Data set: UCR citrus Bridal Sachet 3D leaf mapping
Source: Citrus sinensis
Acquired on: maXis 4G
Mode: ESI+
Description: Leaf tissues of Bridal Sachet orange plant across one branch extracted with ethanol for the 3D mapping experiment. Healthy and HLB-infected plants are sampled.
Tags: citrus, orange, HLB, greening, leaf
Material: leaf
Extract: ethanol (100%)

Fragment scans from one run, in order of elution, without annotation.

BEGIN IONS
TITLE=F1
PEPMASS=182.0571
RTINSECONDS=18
86.0307 6
91.0542 10
100.9383 9
114.0392 10
117.9436 6
119.0482 10
123.0756 7
128.0212 8
129.0236 6
132.9886 9
136.0695 5
136.9273 5
137.0407 8
137.0727 6
141.0520 8
141.9522 11
147.0394 7
153.0372 8
157.0235 8
157.9734 7
159.0254 8
159.9655 8
165.0484 20
166.1127 6
171.0584 6
175.0441 8
179.0429 7
182.0552 100
END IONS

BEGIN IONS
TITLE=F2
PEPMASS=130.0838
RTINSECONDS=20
84.0764 43
85.0575 4
85.0790 2
86.0943 5
89.0118 2
130.0842 100
END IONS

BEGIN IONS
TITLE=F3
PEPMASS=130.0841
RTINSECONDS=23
84.0523 16
84.0744 20
86.0946 19
113.0379 7
130.0838 100
END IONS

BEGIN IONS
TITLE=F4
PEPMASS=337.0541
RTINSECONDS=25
90.9432 5
147.0442 13
149.0097 13
158.1116 13
160.0509 15
174.1145 13
177.0196 9
203.0556 10
216.9698 16
222.0009 13
223.0237 13
262.8971 8
274.9862 6
276.0760 9
295.0660 8
303.0872 9
317.0143 8
328.0732 13
335.1344 11
337.0556 100
END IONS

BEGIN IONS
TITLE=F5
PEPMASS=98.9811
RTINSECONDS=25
88.0795 11
98.9814 100
END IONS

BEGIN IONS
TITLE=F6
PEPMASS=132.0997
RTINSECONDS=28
75.0268 14
85.9363 12
86.0908 100
93.0313 6
102.9664 9
113.9539 15
115.0688 5
120.0407 13
132.0968 50
END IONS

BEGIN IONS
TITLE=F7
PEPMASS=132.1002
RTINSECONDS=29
85.0797 8
86.0919 80
93.0221 6
97.9850 11
114.9916 9
115.0762 8
130.0145 8
132.1004 100
END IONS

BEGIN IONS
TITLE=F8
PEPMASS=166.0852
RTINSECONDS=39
79.0508 9
84.9568 6
90.0535 6
103.0460 7
118.9364 5
119.0680 9
120.0776 100
124.0871 27
131.0327 7
133.0838 13
134.0461 10
144.0011 11
150.0922 5
152.0108 7
166.0819 55
END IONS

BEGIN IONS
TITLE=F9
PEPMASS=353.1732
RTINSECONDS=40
105.0290 9
115.0352 11
148.0711 14
160.0733 56
186.0368 6
186.9657 9
191.0841 5
191.1159 12
200.0229 7
207.0741 7
214.9969 7
215.0251 7
219.0522 10
230.1557 6
233.0270 7
237.0716 7
248.9309 5
263.0836 6
265.8926 4
268.9474 5
310.1278 22
317.0524 5
322.1241 5
351.1259 11
353.1742 100
END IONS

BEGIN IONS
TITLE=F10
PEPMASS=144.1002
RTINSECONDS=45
84.9553 24
109.1005 13
127.0345 12
142.0248 11
144.0990 100
END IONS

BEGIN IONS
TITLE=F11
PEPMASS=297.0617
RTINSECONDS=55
105.0300 100
106.0347 6
136.0592 11
151.0232 7
157.0148 9
177.0610 13
222.0060 10
246.0653 12
249.1466 6
250.1421 7
253.0527 7
257.2512 7
261.1397 9
272.9651 12
END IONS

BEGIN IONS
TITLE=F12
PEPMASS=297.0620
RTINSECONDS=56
105.0302 100
106.0336 10
129.0083 8
135.0557 4
154.0574 7
158.0178 7
166.0936 8
174.0571 7
177.0600 5
225.0806 6
250.9358 5
262.0515 13
END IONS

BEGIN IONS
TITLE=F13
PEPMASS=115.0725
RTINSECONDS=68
93.0352 6
97.0641 25
100.9372 20
113.0329 11
115.0724 100
END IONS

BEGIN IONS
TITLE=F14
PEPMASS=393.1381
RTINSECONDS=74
98.9719 13
99.0422 12
113.0583 14
138.0573 16
144.0047 12
147.0286 10
157.0793 10
159.0264 14
162.0225 12
163.0691 13
179.0697 19
189.0524 13
193.1248 13
198.0632 13
213.0807 16
219.0589 10
239.0183 13
245.1278 14
290.1610 11
294.0487 13
308.1688 11
341.1175 12
349.0449 11
375.1338 11
391.1250 14
391.1659 20
391.1959 10
393.1402 100
END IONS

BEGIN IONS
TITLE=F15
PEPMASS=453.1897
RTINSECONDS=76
102.9701 10
109.0227 7
127.0712 8
147.0422 24
153.1279 7
160.0746 37
160.9502 8
161.0764 8
188.0644 8
189.0687 8
211.0209 9
227.0773 8
235.0807 9
240.9846 8
266.9978 8
270.0117 10
279.0120 11
289.1235 12
294.9897 9
311.1480 10
337.0552 12
353.8109 11
381.1497 11
387.0055 8
405.1220 11
408.1221 11
409.1937 12
453.1928 100
END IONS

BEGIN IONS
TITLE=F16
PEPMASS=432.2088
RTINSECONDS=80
89.0560 5
103.0354 10
121.0835 5
131.0679 5
207.1217 12
235.1237 8
253.1282 100
254.1282 6
415.2535 3
432.2078 12
END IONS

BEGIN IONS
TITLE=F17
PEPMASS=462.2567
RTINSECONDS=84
85.0264 3
89.0567 8
113.0503 4
133.0854 10
145.0447 3
151.0881 4
176.0734 3
177.1145 5
216.1091 4
265.1454 4
281.1226 4
283.1759 100
284.1827 4
310.1304 3
323.1236 3
337.0526 3
338.0781 4
343.0852 3
408.1345 3
445.2616 4
460.1439 4
462.2588 14
END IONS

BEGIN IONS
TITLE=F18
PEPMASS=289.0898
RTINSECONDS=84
99.0417 8
102.9838 13
111.0402 11
131.0456 9
135.0777 9
142.0095 11
156.0692 8
158.9956 13
160.0865 8
166.0626 9
177.0053 10
216.0970 5
229.0667 10
230.0431 7
230.9775 10
236.0894 14
239.0033 10
239.1280 6
261.0686 16
267.0025 11
271.0428 10
274.0331 8
284.9820 7
285.0128 37
287.0108 10
287.0693 7
287.1328 9
289.0909 100
END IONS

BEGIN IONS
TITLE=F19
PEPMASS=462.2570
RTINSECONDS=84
89.0550 9
133.0823 9
195.1200 5
234.1227 3
283.1761 100
284.1785 15
381.1800 3
462.2557 19
END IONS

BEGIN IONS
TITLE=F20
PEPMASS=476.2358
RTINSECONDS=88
89.0550 5
103.0364 4
133.0831 5
297.1545 100
298.1597 13
319.1336 6
476.2344 25
END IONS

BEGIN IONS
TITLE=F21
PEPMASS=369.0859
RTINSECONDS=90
81.0522 6
87.0027 8
93.0674 8
114.0632 9
123.1127 9
124.0353 7
124.9887 6
127.0356 9
134.1068 6
135.1148 8
145.0296 40
146.0358 9
153.1178 6
153.1316 7
154.1503 7
159.0885 6
171.1414 13
177.0544 100
178.0583 11
245.1344 7
257.0308 8
263.1201 9
274.0986 10
305.1209 7
327.0529 7
349.0901 8
367.1462 9
369.0900 12
END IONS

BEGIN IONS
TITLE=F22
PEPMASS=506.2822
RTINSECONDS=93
89.0558 12
133.0834 10
177.1146 3
327.2023 100
328.2039 13
506.2796 30
END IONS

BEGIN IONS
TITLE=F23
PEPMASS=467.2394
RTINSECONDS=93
105.0675 2
109.0201 2
130.1008 2
136.0748 2
160.0726 15
166.0830 3
178.0840 3
179.1080 3
191.1137 3
195.0729 4
202.0890 3
231.9617 2
234.0993 3
269.0298 2
269.1029 2
269.1774 2
289.1043 3
291.1375 3
296.0616 2
299.1417 2
305.2224 2
309.1316 3
322.1361 3
422.1820 4
429.1796 3
443.0486 5
465.1931 4
467.2400 100
END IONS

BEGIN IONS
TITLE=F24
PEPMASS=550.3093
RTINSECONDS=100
89.0560 11
133.0838 27
177.0552 4
177.1119 13
207.0595 4
283.1775 10
371.2299 100
372.2256 15
373.2318 4
393.2121 3
550.3067 57
END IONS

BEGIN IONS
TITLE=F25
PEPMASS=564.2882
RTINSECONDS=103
87.0377 12
89.0514 15
101.0288 12
102.0527 15
103.0335 18
133.0832 20
159.0400 12
177.0571 68
195.0602 12
214.1436 12
245.0255 26
271.0642 20
285.0932 13
291.0320 21
293.0421 15
293.0883 17
305.1371 12
313.0706 27
322.0511 14
338.0643 12
367.0761 16
385.2045 100
386.2106 23
387.2118 17
407.1937 28
433.1176 32
562.2150 14
564.2838 99
END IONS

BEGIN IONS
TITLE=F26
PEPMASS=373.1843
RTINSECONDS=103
107.0678 13
134.0665 8
145.0211 11
147.0214 9
147.0663 8
160.0466 12
161.1288 8
173.1340 10
177.0603 9
178.0566 8
180.0577 8
188.1657 8
191.0932 8
193.1208 29
209.1524 9
210.1184 8
218.0616 8
261.1058 8
275.1648 9
302.1136 8
309.1506 10
325.1060 9
335.0967 17
355.1594 11
355.2228 10
371.1577 22
371.1871 19
373.1833 100
END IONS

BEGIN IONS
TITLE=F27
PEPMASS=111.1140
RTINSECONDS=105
83.0815 19
84.0859 9
87.0057 9
88.9477 5
99.9438 5
111.1132 100
END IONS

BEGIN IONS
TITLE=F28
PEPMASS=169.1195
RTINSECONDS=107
89.0578 9
93.0666 14
99.0414 22
112.1210 14
131.9710 12
137.0201 13
150.0944 10
151.0951 21
169.1162 100
END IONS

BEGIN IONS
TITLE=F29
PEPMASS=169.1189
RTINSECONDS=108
125.0954 11
139.9817 7
141.0499 6
144.9612 8
150.0913 10
151.0745 12
151.1128 7
169.1189 100
END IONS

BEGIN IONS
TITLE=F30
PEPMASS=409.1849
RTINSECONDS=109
113.0727 3
133.0988 9
135.0769 3
135.1089 4
143.1054 4
151.9953 3
162.0512 14
167.0210 4
177.0546 6
191.1491 4
203.0513 6
229.1208 6
233.0210 6
247.1390 7
249.0601 5
268.1169 4
277.1331 4
290.0851 4
294.0765 4
323.1165 4
349.0904 4
377.1031 4
379.1364 4
407.1515 7
407.1926 53
407.2320 8
407.2875 4
409.1861 100
END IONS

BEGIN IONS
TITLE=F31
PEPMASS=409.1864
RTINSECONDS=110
97.0257 3
125.0559 5
162.0554 36
163.0588 6
267.1231 4
269.1090 3
280.1259 4
349.1370 3
349.1907 7
406.1986 3
407.1896 100
409.1835 38
END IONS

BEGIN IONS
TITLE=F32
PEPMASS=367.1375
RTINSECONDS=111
85.0253 2
118.0594 3
120.0827 3
126.9968 17
131.0676 3
137.0007 3
160.0468 4
164.0060 2
176.1455 3
177.0606 4
177.1553 3
187.1382 2
194.1037 3
207.0640 7
207.0882 3
227.0761 3
235.0868 6
247.0481 3
263.1257 31
264.1302 5
277.0622 3
305.1386 4
321.0843 3
335.1766 4
337.1343 3
353.0554 4
365.2321 4
367.1407 100
END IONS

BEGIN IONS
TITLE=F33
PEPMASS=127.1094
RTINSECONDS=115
81.0291 8
109.0317 8
109.0989 83
110.1096 10
127.1102 100
END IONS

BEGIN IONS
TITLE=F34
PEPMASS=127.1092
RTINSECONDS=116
99.0400 3
108.9259 8
109.0422 10
109.0979 72
127.1110 100
END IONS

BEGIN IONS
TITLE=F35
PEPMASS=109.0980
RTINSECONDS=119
81.0658 19
89.5055 17
98.5061 50
99.5082 14
105.0675 14
107.5074 5
109.0977 100
END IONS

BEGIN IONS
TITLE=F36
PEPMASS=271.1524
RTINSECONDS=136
126.0849 3
133.0282 5
146.0536 5
151.1014 2
173.0098 2
177.0106 3
198.0683 2
200.0536 3
201.0801 4
207.1483 3
219.0607 4
227.1064 4
247.0260 3
247.0853 2
248.0910 2
269.0930 4
271.1514 100
END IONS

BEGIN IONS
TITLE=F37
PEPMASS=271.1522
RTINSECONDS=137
127.0367 2
136.0819 2
161.0954 1
162.0480 2
164.0823 3
165.0606 1
166.0769 3
173.0082 2
174.9777 3
179.0321 2
207.0276 2
211.0658 2
219.0162 2
229.2159 2
235.0007 2
235.0802 1
238.0806 2
245.0202 2
247.0789 1
253.1503 2
265.1187 3
266.8190 1
268.7545 2
269.1394 4
271.1539 100
END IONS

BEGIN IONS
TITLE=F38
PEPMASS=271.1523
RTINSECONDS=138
129.0474 2
149.0906 3
175.0625 2
175.0822 1
175.1210 1
176.1471 2
191.0567 2
212.0652 2
217.1171 2
219.0259 2
226.1505 3
234.9901 1
246.0441 3
247.0869 2
249.0151 1
251.0860 2
252.0733 2
252.0940 6
253.1968 1
262.0312 2
271.1517 100
END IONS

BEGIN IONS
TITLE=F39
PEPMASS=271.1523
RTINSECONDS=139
99.1096 2
105.0625 1
117.0953 2
145.1000 2
149.0031 2
173.0053 1
177.9953 2
185.0944 2
211.0538 1
211.1253 2
214.1153 1
229.0816 1
231.0163 1
231.0852 1
234.9879 1
237.1145 1
247.0605 1
247.0912 1
249.1108 2
252.0957 3
253.1615 1
255.0433 2
263.1218 3
271.1529 100
END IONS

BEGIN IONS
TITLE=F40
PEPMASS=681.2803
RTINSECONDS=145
146.0589 10
186.0935 9
203.1197 7
204.0668 21
207.0670 8
209.1604 7
215.0862 7
239.0304 7
249.1112 6
258.1158 6
259.1071 44
260.1102 10
271.1095 8
300.6972 7
301.1208 100
302.1328 16
313.1190 9
319.1313 70
320.1340 10
337.1407 74
337.1930 8
338.1377 16
345.1434 18
509.1911 8
663.2351 11
663.2558 11
664.2681 8
681.2739 9
END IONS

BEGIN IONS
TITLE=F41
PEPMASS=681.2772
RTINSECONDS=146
89.0618 9
97.0238 10
109.0986 15
143.0711 9
152.0683 10
163.0740 9
205.0742 10
215.0892 9
215.1045 16
218.0739 10
228.1100 13
239.1152 9
244.1334 9
249.2013 9
256.1023 9
259.1050 34
301.1195 64
313.1192 10
319.0064 14
319.1312 97
335.1035 14
337.1435 100
338.1419 25
345.1456 15
418.0479 9
445.1262 9
485.1389 9
679.3029 9
END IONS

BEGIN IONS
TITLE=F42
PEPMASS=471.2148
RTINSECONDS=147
89.0427 11
89.0578 17
119.0833 12
127.0378 15
129.0124 12
133.0855 11
134.1045 11
137.0572 25
147.1151 11
153.0715 20
158.9759 14
160.0719 15
194.0451 13
207.1423 27
224.1484 14
227.1647 21
245.1445 11
293.0015 12
326.0533 12
339.0139 11
363.0206 12
374.0628 11
378.4378 11
428.2626 16
429.1870 12
454.1882 19
469.2289 14
471.2098 100
END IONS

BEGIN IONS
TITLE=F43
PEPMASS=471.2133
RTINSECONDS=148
99.0388 7
125.0516 5
135.0786 8
145.0477 16
160.0742 11
170.0379 6
177.1201 7
189.1273 5
190.0883 5
193.0461 5
195.1226 5
207.0622 7
207.1415 10
207.1789 5
209.1528 8
231.0493 9
245.1441 5
251.1597 5
297.1612 7
309.0790 5
311.1356 6
313.0885 5
426.1658 6
427.1516 5
437.2380 6
469.1622 7
469.2267 6
471.2126 100
END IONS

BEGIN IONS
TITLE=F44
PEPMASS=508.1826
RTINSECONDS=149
127.0339 15
130.0601 10
133.0942 6
133.8901 7
145.0492 8
165.0899 8
188.0700 30
193.0847 6
210.0922 10
212.0682 8
222.1552 6
223.0958 8
225.0914 6
242.1194 49
243.1216 18
258.1156 8
260.1288 16
261.1268 9
312.0797 7
345.0995 6
347.1640 7
365.1050 6
369.1645 6
422.2631 8
464.1898 8
505.2446 13
506.2498 9
508.1873 100
END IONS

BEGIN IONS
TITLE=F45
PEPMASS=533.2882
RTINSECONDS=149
93.0666 17
98.0643 8
99.0765 8
107.0469 9
125.0561 8
127.0368 15
145.0469 8
147.0995 12
149.0938 10
160.0756 44
177.0580 16
179.1415 8
187.1078 15
207.0667 23
225.1249 8
229.0373 8
235.0860 8
248.0745 10
265.1447 10
281.1464 10
298.1891 8
311.1541 8
351.0688 9
385.1219 10
458.6900 8
517.3279 33
531.2308 22
533.2889 100
END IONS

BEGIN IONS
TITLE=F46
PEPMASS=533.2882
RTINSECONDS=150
89.0560 13
117.0335 9
121.0996 10
127.0373 10
131.0785 9
133.0997 9
147.0983 12
150.0961 8
173.1322 12
176.0286 12
189.1036 9
206.0415 14
207.0673 16
208.0669 9
212.1517 10
233.1509 9
239.1649 9
251.1817 8
253.1814 9
334.1015 9
384.3433 8
385.1221 9
487.2312 10
517.3194 12
518.3232 9
530.2069 11
531.2612 11
533.2842 100
END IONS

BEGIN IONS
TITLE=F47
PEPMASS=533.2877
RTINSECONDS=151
89.0556 13
109.0579 6
137.0585 8
161.0779 6
165.0874 8
169.0493 5
174.0985 6
183.1595 6
205.1388 8
207.0598 6
221.1404 6
227.1105 5
233.1586 6
235.1235 5
253.1887 8
272.1225 5
303.2405 6
307.0996 8
341.0771 6
344.1212 6
355.1482 6
383.1752 5
513.2173 5
517.3235 20
531.2100 7
531.2448 7
531.2875 5
533.2903 100
END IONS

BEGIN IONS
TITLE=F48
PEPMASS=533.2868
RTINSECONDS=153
83.0419 5
91.0516 5
97.0598 5
103.0720 9
129.0183 7
133.0833 11
135.0906 6
137.0579 6
142.9999 6
145.0999 9
149.0578 6
185.0906 7
192.0322 7
201.0558 5
207.0614 12
211.0645 6
219.1126 7
228.0392 7
245.0457 8
255.1549 7
280.1548 6
299.2068 6
307.0937 6
367.1150 6
386.1447 6
517.3212 19
518.3060 8
533.2883 100
END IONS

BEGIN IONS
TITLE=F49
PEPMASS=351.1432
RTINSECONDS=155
99.0408 10
126.9955 24
127.0375 41
131.0866 8
133.0995 9
141.0694 8
147.0407 13
147.0799 19
153.0133 8
175.0416 10
176.0444 12
185.1305 9
187.0820 8
190.0414 12
215.1399 11
231.0522 9
247.1329 78
247.1702 10
248.1006 14
248.1277 18
265.1388 26
266.1458 9
271.0602 15
275.1087 12
293.1368 9
307.1359 13
349.2887 10
351.1452 100
END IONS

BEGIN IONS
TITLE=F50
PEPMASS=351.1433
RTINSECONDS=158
81.0279 8
93.0655 15
111.0231 10
119.0844 8
126.9969 12
127.9970 7
145.0077 8
146.9956 7
153.0166 8
182.0257 20
213.1409 7
219.0182 7
231.0475 8
237.0340 7
245.0281 7
247.1314 96
248.1506 6
249.1340 6
251.0229 7
256.0377 10
265.1427 24
266.1391 9
271.0648 25
288.1566 10
303.0917 9
313.0012 6
341.1047 9
351.1400 100
END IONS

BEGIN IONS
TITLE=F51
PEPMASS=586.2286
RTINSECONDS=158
85.0232 19
147.0389 9
161.1333 8
167.1046 9
174.0961 13
175.0426 14
181.1195 13
200.1020 13
207.0618 28
218.1112 28
219.1357 8
219.1720 9
251.1239 9
255.1293 10
264.0670 9
276.1255 9
303.1519 9
331.9943 8
350.1454 10
380.1730 47
409.2437 9
428.1604 11
576.2123 11
583.2590 22
583.3337 100
584.3056 18
584.3386 19
586.2274 43
END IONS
